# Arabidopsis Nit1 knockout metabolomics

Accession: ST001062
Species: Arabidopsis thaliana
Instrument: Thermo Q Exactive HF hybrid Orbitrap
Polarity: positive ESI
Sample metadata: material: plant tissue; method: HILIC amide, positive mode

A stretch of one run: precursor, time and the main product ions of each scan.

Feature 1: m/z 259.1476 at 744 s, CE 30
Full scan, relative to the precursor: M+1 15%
    85.163: 88
    154.969: 999
    159.385: 95
    226.243: 103
    237.864: 110

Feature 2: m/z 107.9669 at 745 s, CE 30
    59.042: 443
    80.050: 999

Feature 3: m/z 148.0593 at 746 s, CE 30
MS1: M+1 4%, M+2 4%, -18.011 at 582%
    51.452: 251
    84.045: 999
    148.060: 426

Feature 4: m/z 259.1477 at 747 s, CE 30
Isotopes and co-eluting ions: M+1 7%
    51.418: 119
    54.584: 124
    57.038: 126
    58.676: 122
    60.145: 152
    65.480: 121
    89.669: 112
    109.803: 160
    109.964: 132
    133.754: 156
    154.969: 999
    218.716: 523

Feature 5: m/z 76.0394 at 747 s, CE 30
    51.269: 503
    52.308: 539
    54.203: 508
    56.469: 643
    58.065: 999
    59.852: 553
    66.531: 619
    76.039: 974

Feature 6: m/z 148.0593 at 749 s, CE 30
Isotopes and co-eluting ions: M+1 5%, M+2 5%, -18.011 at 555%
    70.927: 443
    82.065: 479
    84.045: 999
    148.060: 520

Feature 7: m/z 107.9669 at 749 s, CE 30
    66.904: 346
    80.050: 999
    105.128: 509

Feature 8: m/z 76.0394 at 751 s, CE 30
    58.065: 999
    65.151: 275
    70.763: 251
    76.039: 530

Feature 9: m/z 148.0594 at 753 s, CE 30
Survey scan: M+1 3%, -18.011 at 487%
    76.573: 280
    84.044: 999
    103.038: 329
    124.970: 270

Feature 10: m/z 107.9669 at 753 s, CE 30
    68.052: 628
    80.050: 999
    86.915: 588

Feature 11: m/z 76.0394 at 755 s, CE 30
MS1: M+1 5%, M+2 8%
    51.856: 186
    54.527: 200
    58.066: 999
    76.039: 898

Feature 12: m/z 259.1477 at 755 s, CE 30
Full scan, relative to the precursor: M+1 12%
    146.060: 108
    154.969: 999
    156.128: 92

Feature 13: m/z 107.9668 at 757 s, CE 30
    53.758: 193
    60.106: 216
    63.554: 219
    80.050: 999
    101.465: 277
    104.249: 248

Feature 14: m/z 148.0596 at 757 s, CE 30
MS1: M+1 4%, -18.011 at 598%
    63.007: 310
    68.896: 263
    84.045: 999
    106.950: 285

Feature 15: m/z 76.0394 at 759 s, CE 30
    53.149: 164
    56.353: 179
    58.065: 693
    74.519: 178
    76.039: 999

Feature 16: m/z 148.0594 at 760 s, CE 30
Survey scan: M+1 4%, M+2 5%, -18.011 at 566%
    55.054: 706
    62.049: 437
    69.974: 473
    84.044: 999
    148.060: 704

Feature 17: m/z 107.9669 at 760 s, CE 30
    78.959: 662
    80.050: 999

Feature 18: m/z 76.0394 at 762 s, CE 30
    58.065: 594
    76.039: 999

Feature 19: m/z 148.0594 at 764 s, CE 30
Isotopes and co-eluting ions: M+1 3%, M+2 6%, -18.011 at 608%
    55.055: 629
    63.006: 771
    82.065: 569
    84.044: 999
    102.055: 645

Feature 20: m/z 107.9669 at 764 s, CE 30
    51.132: 360
    51.777: 397
    60.744: 396
    72.855: 387
    80.050: 999

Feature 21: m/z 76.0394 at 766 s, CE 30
    58.065: 999
    76.039: 881

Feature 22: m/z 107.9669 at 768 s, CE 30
    62.595: 257
    80.049: 999
    91.504: 216
    99.961: 215

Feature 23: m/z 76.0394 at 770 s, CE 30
    52.327: 498
    58.065: 936
    66.205: 443
    68.034: 458
    76.039: 999

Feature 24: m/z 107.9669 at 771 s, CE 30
    80.049: 999
    89.257: 269

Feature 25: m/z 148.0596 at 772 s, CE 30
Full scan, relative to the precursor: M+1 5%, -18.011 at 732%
    54.303: 282
    60.560: 247
    84.045: 999
    86.678: 244
    102.054: 252
    105.238: 214
    142.963: 244

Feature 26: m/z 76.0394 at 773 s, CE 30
    58.065: 663
    59.589: 767
    63.178: 566
    66.384: 559
    76.039: 999

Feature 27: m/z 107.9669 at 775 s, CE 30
    80.050: 999
    99.969: 481
    101.129: 541

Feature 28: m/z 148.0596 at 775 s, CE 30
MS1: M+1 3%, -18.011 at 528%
    63.007: 379
    84.044: 999
    88.982: 190
    102.055: 221

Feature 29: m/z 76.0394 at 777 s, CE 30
    50.447: 434
    51.073: 447
    55.724: 454
    56.506: 499
    58.066: 999
    76.039: 998

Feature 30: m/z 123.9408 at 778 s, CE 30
    96.044: 999
